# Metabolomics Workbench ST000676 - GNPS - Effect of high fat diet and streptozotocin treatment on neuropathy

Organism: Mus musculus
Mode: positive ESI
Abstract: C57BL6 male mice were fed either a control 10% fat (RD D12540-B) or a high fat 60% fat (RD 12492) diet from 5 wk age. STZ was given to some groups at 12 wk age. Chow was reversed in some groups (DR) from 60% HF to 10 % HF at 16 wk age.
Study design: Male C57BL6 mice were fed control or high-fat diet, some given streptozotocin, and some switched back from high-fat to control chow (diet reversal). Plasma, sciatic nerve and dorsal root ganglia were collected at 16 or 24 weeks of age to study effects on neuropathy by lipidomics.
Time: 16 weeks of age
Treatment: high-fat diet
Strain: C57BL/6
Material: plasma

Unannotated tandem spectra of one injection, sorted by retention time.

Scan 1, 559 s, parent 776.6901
776.679: 999; 759.767: 21; 759.704: 31; 716.444: 35; 680.635: 27; 675.679: 34; 675.655: 55; 658.617: 16; 640.629: 672; 616.165: 27; 369.350: 58; 360.351: 87; 184.072: 17; 119.026: 33; 118.085: 14; 102.090: 28; 88.113: 164

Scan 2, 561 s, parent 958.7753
958.773: 490; 680.621: 999; 301.141: 263

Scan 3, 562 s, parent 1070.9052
1070.891: 999; 680.620: 626; 663.451: 18; 413.266: 549; 184.073: 14

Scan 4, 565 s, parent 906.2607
906.259: 999; 889.233: 10; 819.809: 8; 818.804: 32; 651.146: 8; 577.125: 5; 562.570: 7; 503.111: 16; 429.088: 151; 415.039: 8; 369.124: 5; 355.068: 102; 341.017: 29; 295.102: 10; 281.051: 27; 221.083: 23; 207.031: 6

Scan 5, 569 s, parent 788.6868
788.684: 999; 771.642: 7; 687.556: 9; 601.517: 16; 575.501: 10; 573.488: 26; 547.466: 6; 545.461: 5; 517.423: 15; 491.407: 16; 489.391: 10; 369.353: 8; 185.074: 10; 184.072: 69; 102.127: 113

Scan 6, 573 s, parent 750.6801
750.676: 999; 748.285: 10; 733.776: 13; 715.572: 6; 625.998: 7; 88.113: 205

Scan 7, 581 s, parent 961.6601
944.836: 38; 944.783: 183; 944.743: 314; 926.788: 153; 901.464: 51; 901.420: 55; 875.675: 53; 674.517: 64; 663.501: 29; 650.521: 787; 649.517: 318; 648.504: 999; 647.503: 420; 626.512: 92; 625.521: 71; 624.511: 109; 624.487: 69; 623.495: 45; 616.494: 218; 615.504: 122; 615.482: 33; 613.484: 33; 517.349: 106; 431.307: 59; 337.277: 44; 88.111: 80

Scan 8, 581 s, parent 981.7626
981.766: 999; 965.256: 33; 964.723: 16; 921.714: 30; 505.105: 73; 504.108: 65; 503.108: 67; 431.086: 71; 430.089: 72; 429.087: 109; 428.368: 18; 417.032: 13; 416.038: 12; 415.034: 19; 357.071: 32; 356.068: 39; 355.069: 83; 343.014: 17; 342.019: 18; 341.017: 46; 295.102: 14; 283.045: 20; 282.050: 29; 281.051: 92; 222.084: 12; 221.084: 47; 207.030: 15; 59.063: 29

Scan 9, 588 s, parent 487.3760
487.378: 999; 445.376: 219; 445.359: 145; 429.376: 93; 427.357: 644; 399.369: 17; 399.317: 26; 385.357: 21; 315.224: 15; 231.140: 43; 231.128: 18; 219.147: 16; 217.120: 34; 205.121: 41; 203.131: 16; 203.106: 173; 191.106: 68; 189.087: 30; 177.095: 43; 175.069: 29; 165.090: 148; 163.069: 22; 151.072: 45; 149.134: 16; 97.074: 17; 88.114: 32; 83.085: 20; 69.073: 14

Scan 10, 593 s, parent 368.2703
368.270: 456; 266.982: 110; 199.964: 24; 164.951: 22; 102.089: 20; 90.120: 53; 89.116: 422; 88.113: 999

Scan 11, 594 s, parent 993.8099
990.597: 63; 976.746: 338; 696.506: 95; 695.500: 35; 672.505: 602; 671.500: 302; 650.520: 57; 649.521: 34; 648.505: 999; 647.500: 545; 386.276: 32; 385.273: 57; 362.274: 32; 361.273: 51; 337.273: 30; 311.236: 39; 287.236: 30; 269.227: 44; 203.179: 50

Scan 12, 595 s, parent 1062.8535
1062.840: 999; 1059.423: 5; 1045.764: 5; 1045.672: 9; 1044.149: 5; 1003.750: 8; 1003.714: 12; 1002.685: 15; 1002.603: 10; 997.660: 7; 977.750: 18; 975.741: 8; 975.697: 7; 974.722: 20; 898.707: 11; 874.671: 9; 784.633: 7; 721.473: 6; 488.391: 10; 429.377: 6; 369.347: 7; 302.148: 6; 301.143: 11; 111.091: 7; 88.114: 48; 59.068: 5

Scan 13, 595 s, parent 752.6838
752.691: 999; 735.514: 55; 735.490: 11; 734.724: 8; 717.558: 11; 692.497: 7; 637.588: 14; 637.560: 25; 611.514: 5; 481.421: 9; 361.273: 16; 89.115: 9; 88.112: 176

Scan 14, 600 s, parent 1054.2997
1054.295: 999; 1037.272: 12; 1001.669: 5; 577.127: 15; 503.107: 42; 429.086: 57; 415.040: 8; 369.123: 9; 355.068: 79; 341.015: 15; 295.104: 10; 281.050: 34; 221.084: 19; 185.074: 6; 184.073: 36

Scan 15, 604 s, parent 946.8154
943.748: 68; 929.755: 983; 911.746: 78; 673.510: 51; 651.529: 230; 650.524: 37; 649.516: 999; 648.498: 38; 647.499: 163; 646.490: 71; 627.522: 251; 626.521: 245; 625.510: 540; 624.505: 423; 623.501: 156; 601.510: 250; 600.507: 221; 599.503: 740; 597.486: 141; 573.483: 38; 340.291: 57; 339.288: 85; 337.273: 83; 313.250: 94; 311.236: 31; 287.236: 37; 269.226: 31; 203.180: 41

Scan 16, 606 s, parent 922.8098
919.826: 106; 905.749: 999; 887.740: 91; 651.525: 75; 650.520: 58; 649.510: 264; 648.506: 179; 627.525: 158; 626.522: 150; 625.510: 476; 624.507: 378; 623.497: 396; 622.490: 276; 621.487: 72; 603.525: 684; 602.522: 656; 601.512: 668; 600.506: 495; 599.501: 185; 577.510: 775; 576.506: 887; 575.502: 374; 574.486: 79; 340.293: 82; 339.287: 102; 338.276: 75; 337.271: 79; 312.242: 51

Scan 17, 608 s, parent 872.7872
869.976: 60; 855.733: 999; 837.719: 165; 603.524: 28; 601.506: 123; 600.505: 89; 599.494: 800; 598.491: 571; 597.487: 156; 579.523: 119; 578.519: 127; 577.508: 946; 576.506: 875; 575.498: 796; 574.491: 467; 573.481: 243; 572.470: 71; 551.492: 52; 550.490: 65; 338.276: 36; 337.273: 37; 314.277: 48; 313.273: 55; 263.232: 40; 262.224: 58; 261.221: 71; 244.214: 36; 243.211: 43

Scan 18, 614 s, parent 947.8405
944.755: 68; 930.760: 545; 912.751: 49; 674.516: 83; 673.516: 30; 650.516: 164; 649.517: 67; 648.506: 284; 647.500: 139; 628.535: 118; 627.530: 52; 626.519: 999; 625.517: 563; 624.503: 155; 623.498: 81; 604.531: 30; 602.520: 650; 601.516: 394; 600.502: 60; 599.503: 30; 340.291: 100; 339.288: 162; 311.237: 37; 288.240: 33; 287.235: 76; 270.229: 34; 269.226: 62; 203.178: 66

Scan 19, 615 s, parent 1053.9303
1053.924: 999; 1050.511: 5; 927.731: 11; 877.744: 11; 877.711: 6; 797.688: 9; 769.662: 25; 711.477: 7; 687.492: 30; 685.468: 17; 663.492: 24; 637.480: 11; 429.090: 5; 399.242: 6; 355.076: 8; 184.073: 109

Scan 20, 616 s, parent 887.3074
887.297: 999; 877.722: 40; 786.592: 16; 614.892: 203; 613.888: 88; 612.876: 11; 599.508: 9; 588.497: 8; 583.840: 19; 582.835: 344; 581.828: 217; 59.063: 18

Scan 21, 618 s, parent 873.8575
870.983: 78; 856.744: 999; 838.735: 168; 604.535: 23; 602.519: 275; 601.519: 121; 600.505: 935; 599.501: 668; 578.520: 520; 577.517: 335; 576.504: 982; 575.500: 752; 574.490: 485; 573.487: 296; 340.292: 21; 339.289: 33; 338.278: 21; 337.274: 37; 319.262: 23; 314.277: 35; 313.274: 61; 264.240: 42; 263.237: 81; 262.225: 43; 261.221: 80; 245.226: 29; 243.211: 29; 239.237: 25

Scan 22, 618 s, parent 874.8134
871.983: 60; 857.749: 898; 856.745: 27; 839.737: 121; 603.524: 135; 602.520: 111; 601.508: 896; 600.505: 796; 599.501: 260; 579.523: 333; 578.520: 311; 577.508: 999; 576.505: 938; 575.498: 599; 574.490: 279; 573.485: 89; 314.275: 30; 313.274: 29; 264.240: 38; 263.236: 49; 262.224: 34; 261.220: 46

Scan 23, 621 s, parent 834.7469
834.754: 999; 832.079: 5; 817.732: 10; 589.519: 19; 577.517: 39; 575.504: 215; 563.504: 92; 561.488: 242; 551.505: 11; 549.487: 46; 547.476: 19; 537.486: 198; 535.472: 48; 313.274: 5; 263.237: 7; 184.073: 35

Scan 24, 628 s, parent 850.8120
848.060: 23; 833.750: 33; 815.664: 65; 799.620: 22; 579.525: 144; 578.518: 130; 577.508: 999; 576.505: 840; 575.502: 225; 553.508: 385; 552.504: 394; 551.497: 221; 550.493: 119; 549.491: 44

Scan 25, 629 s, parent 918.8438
918.851: 37; 615.898: 84; 614.893: 585; 613.888: 999; 612.884: 153

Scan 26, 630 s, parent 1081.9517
1081.957: 999; 1064.812: 8; 1022.280: 20; 1022.250: 16; 924.301: 23; 923.324: 11; 880.719: 15; 797.731: 7; 797.706: 16; 715.641: 10; 429.376: 5; 383.352: 7; 369.357: 12; 184.073: 111

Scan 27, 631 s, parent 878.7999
878.795: 999; 861.776: 39; 720.586: 12; 720.560: 9; 719.567: 11; 605.527: 75; 604.530: 110; 603.524: 75; 602.518: 26; 581.530: 50; 580.528: 89; 579.717: 6; 579.521: 138; 578.512: 121; 577.510: 74; 576.507: 39

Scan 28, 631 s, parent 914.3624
911.409: 23; 614.891: 30; 613.889: 208; 612.884: 474; 611.878: 779; 610.871: 999; 609.865: 909; 608.858: 94

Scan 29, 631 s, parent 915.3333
915.330: 999; 912.409: 14; 614.891: 24; 613.890: 152; 612.883: 353; 611.877: 511; 610.870: 489; 609.864: 63

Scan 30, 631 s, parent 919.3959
916.417: 27; 615.899: 142; 614.893: 999; 613.890: 749; 612.886: 95

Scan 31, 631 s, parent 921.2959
921.306: 999; 616.901: 115; 615.898: 135; 614.889: 80; 613.888: 21

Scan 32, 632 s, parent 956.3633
956.364: 999; 59.064: 44

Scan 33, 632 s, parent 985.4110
985.410: 999; 102.127: 46; 88.113: 104

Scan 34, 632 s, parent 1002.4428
1002.445: 999; 999.192: 15; 985.820: 67; 920.279: 23; 705.559: 5; 703.558: 13; 701.537: 7; 680.563: 6; 677.555: 6; 657.564: 15; 656.565: 15; 655.561: 17; 653.552: 21; 652.534: 7; 651.534: 5; 629.550: 8; 627.527: 16; 625.505: 8; 103.131: 7; 102.128: 166

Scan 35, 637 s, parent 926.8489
923.854: 60; 909.788: 993; 891.774: 92; 653.548: 887; 631.563: 31; 629.545: 144; 627.533: 955; 625.515: 263; 605.547: 477; 603.533: 547; 601.518: 58; 599.502: 36; 579.529: 61; 577.517: 999; 575.502: 36; 371.292: 30; 341.305: 34; 339.289: 104; 315.267: 120; 313.273: 56; 297.256: 45; 289.251: 35; 287.236: 48; 269.225: 30; 203.178: 39

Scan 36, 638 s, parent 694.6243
694.627: 496; 677.598: 29; 579.534: 999; 373.364: 123; 372.361: 412; 371.359: 578; 370.354: 362; 369.354: 97

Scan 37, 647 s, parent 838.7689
836.114: 24; 821.588: 49; 803.592: 31; 802.409: 23; 791.574: 48; 791.549: 107; 780.559: 75; 778.626: 48; 773.587: 48; 773.532: 207; 761.504: 267; 743.463: 34; 593.554: 27; 579.527: 544; 565.517: 541; 551.503: 999; 537.489: 116; 369.350: 46; 184.074: 42

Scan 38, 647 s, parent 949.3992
949.407: 999; 946.413: 5; 933.811: 5; 932.771: 29; 931.783: 7; 671.582: 20; 671.562: 5; 650.627: 7; 650.503: 6; 646.959: 8; 645.945: 95; 644.944: 227; 643.927: 12; 628.552: 7; 627.536: 11; 613.897: 60; 613.864: 12; 612.888: 85; 611.891: 11; 604.547: 7; 604.526: 15; 603.551: 8; 603.520: 8; 301.142: 140; 102.126: 6

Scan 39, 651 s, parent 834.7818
834.789: 999; 817.759: 119; 774.578: 148; 591.568: 23; 589.555: 49; 575.501: 175; 565.551: 34; 563.539: 84; 561.522: 576; 547.473: 30; 537.523: 852; 535.509: 80; 346.213: 20; 345.207: 33; 184.072: 182

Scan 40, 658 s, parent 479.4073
89.116: 227; 88.113: 999

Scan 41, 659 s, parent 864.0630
846.805: 196; 806.556: 20; 604.537: 142; 603.521: 30; 592.576: 31; 590.559: 229; 589.552: 70; 578.533: 43; 566.560: 47; 565.545: 52; 564.545: 999; 563.539: 597; 536.522: 36

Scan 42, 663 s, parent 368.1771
351.245: 21; 323.311: 36; 90.119: 66; 89.116: 491; 88.112: 999

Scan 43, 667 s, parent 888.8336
888.825: 999; 871.813: 125; 629.546: 12; 619.601: 11; 617.585: 45; 615.569: 87; 603.533: 10; 601.517: 71; 593.586: 114; 591.567: 329; 589.555: 198; 587.537: 42; 573.485: 29; 565.554: 38; 561.522: 15; 369.353: 9

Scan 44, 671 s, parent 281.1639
281.165: 214; 207.091: 174; 206.089: 74; 205.087: 28; 151.028: 999; 150.026: 859; 149.024: 492; 123.032: 33; 122.030: 36; 121.028: 54

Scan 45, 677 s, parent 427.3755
410.409: 153; 385.184: 99; 383.210: 74; 383.173: 977; 345.003: 117; 344.985: 866; 344.959: 70; 341.198: 70; 341.136: 388; 322.961: 151; 315.261: 365; 301.142: 237; 297.232: 376; 262.981: 643; 244.895: 39; 185.115: 999; 180.971: 34; 165.088: 54; 149.017: 518; 139.113: 64; 128.959: 72; 105.029: 895; 104.992: 120; 102.132: 93; 88.116: 71; 84.085: 46; 71.090: 96; 62.982: 135

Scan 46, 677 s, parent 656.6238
656.623: 278; 639.429: 31; 621.418: 103; 591.378: 163; 579.333: 56; 549.287: 49; 467.402: 34; 439.379: 87; 439.360: 22; 411.347: 22; 411.327: 21; 369.352: 999; 337.078: 31; 309.043: 99; 281.015: 24; 252.984: 36

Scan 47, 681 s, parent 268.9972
252.194: 37; 252.175: 24; 251.967: 263; 251.199: 121; 233.226: 35; 233.071: 35; 215.183: 45; 211.001: 154; 194.959: 107; 186.996: 632; 168.155: 40; 166.951: 999; 164.952: 171; 147.005: 64; 128.962: 39; 128.948: 35; 111.043: 24; 104.993: 439

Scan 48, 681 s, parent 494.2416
494.240: 769; 476.226: 999; 413.097: 27; 343.232: 61; 328.935: 47; 325.219: 53; 309.237: 23; 295.229: 146; 293.196: 50; 277.216: 38; 186.998: 63; 181.099: 26; 167.996: 30; 167.989: 79; 151.107: 24; 149.020: 24; 133.094: 23; 124.022: 29; 104.135: 50; 104.073: 27; 103.131: 341; 103.088: 33; 102.129: 696; 88.111: 25

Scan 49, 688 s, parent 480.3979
480.395: 999; 463.378: 37; 462.254: 40; 462.238: 24; 332.995: 18; 301.138: 16; 167.993: 146; 90.117: 28; 89.115: 288; 88.113: 772

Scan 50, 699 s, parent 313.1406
313.143: 457; 296.211: 30; 296.136: 23; 281.246: 26; 271.200: 24; 269.034: 324; 263.241: 26; 253.112: 21; 252.953: 24; 245.225: 21; 239.070: 65; 231.060: 28; 230.946: 21; 230.933: 26; 226.988: 130; 212.090: 20; 205.085: 243; 195.005: 42; 187.030: 102; 186.992: 20; 149.023: 999; 144.989: 24; 105.029: 184; 104.990: 27; 91.054: 669; 65.040: 24

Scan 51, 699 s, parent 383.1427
383.144: 102; 301.141: 999

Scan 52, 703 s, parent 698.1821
698.181: 642; 656.167: 122; 638.157: 999; 594.171: 173; 521.139: 87

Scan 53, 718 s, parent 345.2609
329.004: 206; 328.210: 61; 328.156: 47; 328.080: 796; 328.013: 101; 327.287: 35; 327.246: 155; 309.242: 143; 304.149: 172; 303.143: 58; 295.226: 69; 286.169: 39; 285.166: 490; 285.059: 33; 278.226: 33; 277.216: 87; 262.982: 999; 253.000: 74; 250.998: 41; 229.103: 63; 195.007: 43; 181.015: 43; 180.978: 36; 174.992: 62; 155.031: 58; 104.992: 254; 98.984: 144; 88.113: 65

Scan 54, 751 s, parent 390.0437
373.307: 551; 373.272: 118; 373.250: 98; 373.200: 30; 355.287: 999; 355.248: 384; 355.218: 173; 355.070: 221; 349.067: 114; 349.053: 86; 348.988: 76; 346.022: 133; 330.258: 148; 313.272: 108; 294.912: 35; 280.166: 34; 276.900: 51; 263.242: 50; 263.017: 50; 150.019: 37; 149.021: 168; 129.050: 23; 128.954: 81; 111.093: 64; 111.046: 32; 102.128: 62; 88.114: 225
